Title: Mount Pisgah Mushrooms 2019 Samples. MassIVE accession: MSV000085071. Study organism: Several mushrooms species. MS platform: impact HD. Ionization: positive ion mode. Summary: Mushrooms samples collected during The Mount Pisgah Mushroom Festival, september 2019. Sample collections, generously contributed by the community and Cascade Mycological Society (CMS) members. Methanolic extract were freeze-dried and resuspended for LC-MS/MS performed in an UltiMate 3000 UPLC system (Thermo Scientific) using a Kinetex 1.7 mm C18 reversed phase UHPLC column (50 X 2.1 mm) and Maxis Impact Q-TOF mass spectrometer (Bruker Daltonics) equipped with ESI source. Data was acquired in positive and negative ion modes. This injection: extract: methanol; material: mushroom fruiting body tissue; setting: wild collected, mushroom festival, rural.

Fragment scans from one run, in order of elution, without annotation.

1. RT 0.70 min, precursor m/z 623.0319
289.931 49
331.945 91
351.952 70
393.964 181
413.969 119
415.968 126
455.982 156
457.978 62
475.989 191
477.985 296
540.002 791
541.004 82
558.014 267
623.032 999

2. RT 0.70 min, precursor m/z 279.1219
82.037 451
91.028 56
105.045 66
119.028 66
123.022 52
128.047 999
134.037 64
136.053 266
137.056 46
188.088 173
205.116 160
233.113 225
234.110 67
235.131 45

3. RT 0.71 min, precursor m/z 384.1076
136.039 156
148.040 23
162.057 263
163.061 16
188.038 162
189.040 19
192.034 166
206.050 109
216.035 15
234.047 172
235.048 18
252.059 999
253.061 95
384.107 24

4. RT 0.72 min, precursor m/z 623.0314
331.944 82
351.952 65
393.962 175
413.972 119
415.967 121
455.983 139
457.978 56
475.989 170
477.985 344
540.003 856
541.007 94
558.014 283
559.017 53
623.032 999

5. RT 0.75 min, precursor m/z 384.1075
136.039 138
148.039 23
162.057 218
163.057 22
188.038 166
192.034 132
193.038 15
206.050 120
216.036 16
234.047 167
252.059 999
253.061 84
254.066 15
384.106 29

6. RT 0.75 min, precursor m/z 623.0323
290.914 40
331.943 80
351.951 54
393.963 158
413.970 96
415.966 104
455.981 124
457.978 52
475.988 150
477.984 303
540.003 836
541.007 98
558.014 213
623.031 999

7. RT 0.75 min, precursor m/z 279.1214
70.036 63
84.930 41
91.027 187
92.031 44
95.060 61
96.055 44
116.046 198
119.024 188
128.047 276
136.053 999
137.057 130
178.029 76
231.100 37
233.113 79

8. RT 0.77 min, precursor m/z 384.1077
136.039 135
148.040 24
162.057 290
163.060 14
188.039 133
189.043 14
192.033 144
193.038 17
206.051 94
234.047 136
235.048 19
252.059 999
253.062 115
384.106 24

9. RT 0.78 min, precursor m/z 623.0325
331.947 73
351.951 75
391.967 43
393.963 143
413.971 82
415.968 77
455.982 154
457.980 57
475.989 168
477.986 279
540.003 792
541.007 70
558.016 274
623.032 999

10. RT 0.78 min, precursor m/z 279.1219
70.036 74
91.028 182
109.075 58
116.047 251
118.044 61
119.025 280
128.047 196
129.050 49
136.054 999
137.054 80
147.024 48
162.036 87
172.077 61
277.150 63

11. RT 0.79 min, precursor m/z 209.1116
109.054 13
149.087 999
150.090 95
163.102 60
164.108 14
191.100 157
192.103 17
209.112 121

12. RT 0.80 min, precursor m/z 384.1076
136.039 197
148.041 20
162.057 241
163.055 21
188.038 112
189.042 20
192.033 147
206.050 143
207.056 18
234.046 143
252.059 999
253.063 77
254.066 17
384.104 41

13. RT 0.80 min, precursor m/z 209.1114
91.028 16
108.044 18
110.075 29
149.087 999
150.088 101
163.103 133
164.108 26
191.101 201
192.102 29
209.111 113

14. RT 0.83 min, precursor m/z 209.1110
106.041 61
108.045 32
149.085 999
150.089 148
163.102 74
164.047 29
191.099 179
209.111 219

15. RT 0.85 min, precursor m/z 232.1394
69.039 50
71.039 40
84.053 78
85.001 999
86.069 128
91.024 41
110.072 43
116.046 37
129.055 90
142.062 36
144.083 111
154.067 33
173.060 55
232.140 58

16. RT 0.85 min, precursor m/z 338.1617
190.067 89
202.070 64
204.085 119
206.100 58
210.060 88
219.097 120
224.074 73
228.087 61
250.093 999
251.096 120
261.110 184
262.095 232
279.121 268
292.108 123

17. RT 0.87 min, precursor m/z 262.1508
99.043 357
110.046 124
111.045 88
112.048 90
124.051 214
154.065 105
156.054 91
168.117 390
180.119 999
181.121 119
198.131 159
214.128 96
226.128 280
244.140 107

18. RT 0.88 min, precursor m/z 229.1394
69.040 127
70.036 999
71.038 77
79.030 68
85.003 65
86.069 663
106.041 165
116.046 889
124.050 118
127.011 199
146.074 78
152.047 83
167.048 80
172.069 137

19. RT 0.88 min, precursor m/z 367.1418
130.042 247
132.058 163
144.059 383
146.038 923
156.060 362
168.062 149
170.039 175
183.074 139
188.052 999
189.056 167
218.049 160
229.081 462
258.098 201
332.102 321

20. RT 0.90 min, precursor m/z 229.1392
70.036 703
71.039 50
72.051 70
84.999 44
86.069 226
87.071 37
95.035 45
97.942 61
115.027 55
116.047 999
128.043 39
143.058 42
168.055 48
172.071 168

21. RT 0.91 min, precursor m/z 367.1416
130.043 284
144.059 512
146.039 716
156.060 319
168.062 126
170.041 127
172.041 192
183.076 167
188.053 999
218.051 144
229.082 320
258.099 169
276.110 136
332.103 330

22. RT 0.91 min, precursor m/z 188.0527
91.028 187
115.030 356
116.034 70
117.033 177
118.041 999
119.045 64
142.043 252
143.051 705
144.058 288
145.062 30
146.038 361
147.041 40
155.039 52
170.041 145

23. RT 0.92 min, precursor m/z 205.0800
115.030 172
117.035 119
118.041 967
119.045 67
130.042 151
132.058 278
142.043 211
143.051 398
144.059 415
146.038 999
147.042 68
159.071 151
170.040 184
188.053 170

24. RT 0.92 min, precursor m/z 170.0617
77.010 69
80.021 90
84.932 79
93.029 52
94.038 200
96.054 141
112.050 116
115.030 999
116.032 112
124.054 109
140.029 97
142.042 283

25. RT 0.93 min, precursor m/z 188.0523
91.028 222
115.030 415
116.035 68
117.034 190
118.041 999
119.045 71
127.031 25
142.043 237
143.051 745
144.058 229
146.038 284
147.043 31
155.039 57
170.040 95

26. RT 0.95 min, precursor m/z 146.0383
65.008 96
89.012 53
90.018 82
91.028 950
92.030 151
115.031 322
116.031 76
117.033 999
118.041 661
127.033 59
129.038 56
143.050 267
144.057 335

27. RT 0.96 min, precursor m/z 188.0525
91.027 208
115.030 422
116.036 70
117.034 155
118.041 999
119.044 53
142.043 205
143.051 655
144.059 248
145.063 22
146.038 305
147.044 18
155.040 37
170.041 87

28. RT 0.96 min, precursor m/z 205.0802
91.028 74
115.030 191
117.035 105
118.041 999
130.042 140
132.058 266
142.043 214
143.051 419
144.059 395
146.038 869
147.042 55
159.071 135
170.040 178
188.052 121

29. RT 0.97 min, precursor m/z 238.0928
91.028 31
103.028 57
105.045 212
115.030 37
117.033 113
119.049 58
120.057 45
130.042 125
131.049 24
132.058 999
133.061 66
135.058 53
192.084 273
193.087 32

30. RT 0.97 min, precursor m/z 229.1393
70.036 263
84.019 62
84.934 65
86.068 490
116.046 999
117.049 97
127.011 55
143.068 107
145.910 64
172.064 52
